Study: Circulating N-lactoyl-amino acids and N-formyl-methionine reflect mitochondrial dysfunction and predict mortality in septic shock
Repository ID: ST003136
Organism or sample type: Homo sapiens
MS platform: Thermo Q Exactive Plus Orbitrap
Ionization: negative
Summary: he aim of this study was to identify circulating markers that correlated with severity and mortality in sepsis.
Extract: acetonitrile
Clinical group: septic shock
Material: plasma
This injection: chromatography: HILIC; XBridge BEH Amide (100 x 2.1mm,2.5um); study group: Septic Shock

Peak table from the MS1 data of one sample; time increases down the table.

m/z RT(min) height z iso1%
223.009 4.42 5.7e4 - -
242.972 4.42 5.4e4 - -
253.020 4.42 5.0e4 - -
437.179 4.42 4.4e4 - -
174.077 4.44 6.8e5 - -
267.124 4.44 5.9e5 1 12
212.091 4.44 2.5e5 - -
233.026 4.44 2.4e5 - -
195.063 4.44 2.1e5 - -
204.088 4.44 1.7e5 - -
359.135 4.44 1.5e5 - -
131.084 4.44 1.3e5 - -
233.058 4.44 1.2e5 - -
262.076 4.44 1.1e5 - -
249.113 4.44 1.1e5 - -
127.001 4.44 9.2e4 - -
235.023 4.44 9.2e4 - -
194.906 4.44 8.1e4 - -
208.935 4.44 8.0e4 - -
181.010 4.44 6.6e4 - -
171.139 4.44 6.3e4 - -
232.119 4.44 6.0e4 - -
233.103 4.44 5.5e4 - -
226.084 4.44 5.0e4 - -
179.108 4.44 5.0e4 - -
213.088 4.46 5.7e5 - -
259.130 4.46 5.6e5 - -
172.062 4.46 2.7e5 - -
261.055 4.46 2.1e5 - -
257.140 4.46 2.1e5 - -
212.024 4.46 1.6e5 - -
331.090 4.46 1.4e5 - -
234.019 4.46 1.2e5 - -
309.086 4.46 1.1e5 - -
162.023 4.46 1.1e5 - -
528.133 4.46 1.1e5 - -
343.103 4.46 9.7e4 - -
249.135 4.46 8.7e4 - -
128.072 4.46 8.2e4 - -
463.104 4.46 7.7e4 - -
